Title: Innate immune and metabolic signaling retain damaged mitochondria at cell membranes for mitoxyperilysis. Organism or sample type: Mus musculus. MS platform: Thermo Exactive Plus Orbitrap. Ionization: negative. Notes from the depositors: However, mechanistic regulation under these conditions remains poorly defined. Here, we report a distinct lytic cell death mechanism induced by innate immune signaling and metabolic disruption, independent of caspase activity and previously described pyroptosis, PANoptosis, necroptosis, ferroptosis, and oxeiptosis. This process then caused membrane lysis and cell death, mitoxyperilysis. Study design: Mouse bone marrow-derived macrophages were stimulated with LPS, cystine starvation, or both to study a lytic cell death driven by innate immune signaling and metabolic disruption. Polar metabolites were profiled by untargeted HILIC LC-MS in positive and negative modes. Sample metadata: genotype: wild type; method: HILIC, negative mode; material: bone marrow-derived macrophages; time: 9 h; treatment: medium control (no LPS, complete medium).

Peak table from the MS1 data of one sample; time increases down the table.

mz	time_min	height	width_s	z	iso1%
134.8947	0.21	7.6e4	15	-	-
126.9050	0.26	4.3e4	13	-	-
126.9050	0.76	5.1e4	33	-	-
146.9660	0.80	2.9e5	50	-	-
158.8709	0.80	1.4e5	53	-	-
149.9051	0.80	7.4e4	28	-	-
161.9136	0.80	6.0e4	48	-	-
125.8999	1.52	5.4e5	25	1	11
160.8685	1.65	5.9e4	10	-	-
114.9363	1.69	1.3e6	50	1	1
146.9660	1.69	4.9e5	53	-	-
141.9238	1.69	1.8e5	50	-	-
158.8709	1.69	1.6e5	50	-	-
149.9051	1.69	9.0e4	38	-	-
161.9136	1.69	8.9e4	40	-	-
125.9288	1.73	1.6e5	48	-	-
119.9469	1.73	8.3e4	53	-	-
87.0086	1.73	7.4e4	55	-	-
134.8946	1.73	6.3e4	45	-	-
160.8680	1.73	6.3e4	50	-	-
125.9000	2.02	4.8e5	30	1	1
489.2772	2.15	7.7e5	12	1	26
411.0874	2.15	6.8e5	10	1	25
161.0244	2.15	4.6e5	10	1	7
227.9898	2.15	7.2e4	10	-	-
243.9678	2.15	6.5e4	7	-	-
283.1100	2.15	6.2e4	7	-	-
214.8888	2.15	5.0e4	10	-	-
105.9894	2.19	6.3e5	10	-	-
98.9490	2.19	1.8e5	10	-	-
435.9576	2.19	1.6e5	10	-	-
557.1611	2.19	1.2e5	15	1	51
239.0672	2.19	4.8e4	22	-	-
212.8918	2.19	4.7e4	10	-	-
138.9707	2.19	4.6e4	12	-	-
100.9460	2.19	4.5e4	10	-	-
201.0227	2.23	9.2e5	12	1	8
349.2418	2.23	5.0e5	7	1	16
215.0384	2.23	4.6e5	12	1	7
248.9895	2.23	2.0e5	12	-	-
377.2731	2.23	1.7e5	7	1	21
230.9967	2.23	1.6e5	12	1	9
199.0070	2.23	9.1e4	12	-	-
347.2261	2.23	8.7e4	10	-	-
363.2573	2.23	6.9e4	7	-	-
351.2211	2.23	6.5e4	17	-	-
257.0488	2.23	6.0e4	15	-	-
421.2263	2.23	5.7e4	15	-	-
206.9523	2.23	5.6e4	12	-	-
375.2574	2.23	5.1e4	10	-	-
213.0226	2.23	4.5e4	12	-	-
203.0020	2.27	1.2e6	15	1	5
309.1740	2.27	7.0e5	12	1	13
321.2105	2.27	5.8e5	10	1	15
279.1633	2.27	5.1e5	12	1	12
370.0755	2.27	3.0e5	12	1	23
335.2261	2.27	2.8e5	10	1	15
337.2053	2.27	2.2e5	10	1	18
307.1947	2.27	1.9e5	10	-	-
381.2316	2.27	1.3e5	10	-	-
217.0175	2.27	1.2e5	15	-	-
197.0311	2.27	1.1e5	12	-	-
146.9875	2.27	1.1e5	12	-	-
188.0066	2.27	1.0e5	12	-	-
423.2784	2.27	9.6e4	7	-	-
395.2473	2.27	6.8e4	10	-	-
171.1391	2.27	6.1e4	67	1	11
323.1895	2.27	5.8e4	12	-	-
214.0720	2.27	5.6e4	15	-	-
173.9909	2.27	5.6e4	12	-	-
220.9679	2.27	5.1e4	15	-	-
211.0468	2.27	4.9e4	12	-	-
197.0027	2.27	4.9e4	12	-	-
115.0400	2.27	4.2e4	62	-	-
281.0593	2.31	6.3e5	17	2	21
227.9972	2.31	1.9e5	15	1	10
183.0155	2.31	1.7e5	10	-	-
79.9568	2.31	1.5e5	25	-	-
197.0203	2.31	9.4e4	10	-	-
93.0343	2.31	7.2e4	12	-	-
269.1391	2.31	6.3e4	10	-	-
365.1640	2.31	5.3e4	10	-	-
282.0572	2.31	4.6e4	15	2	17
61.0176	2.31	4.2e4	32	-	-
337.0540	2.35	7.3e5	12	1	17
146.9084	2.35	3.8e5	12	-	-
154.9843	2.35	3.2e5	15	-	-
140.0354	2.35	3.0e5	15	-	-
168.9997	2.35	2.9e5	12	-	-
155.8742	2.35	2.0e5	15	-	-
272.1190	2.35	1.9e5	17	2	21
463.2885	2.35	1.8e5	7	-	-
209.0853	2.35	1.7e5	10	-	-
237.1166	2.35	1.3e5	10	-	-
252.0731	2.35	1.3e5	10	-	-
287.1425	2.35	1.3e5	15	2	29
178.8804	2.35	1.1e5	10	-	-
369.0438	2.35	1.0e5	12	1	22
280.1348	2.35	9.0e4	22	2	36
157.8725	2.35	8.4e4	10	-	-
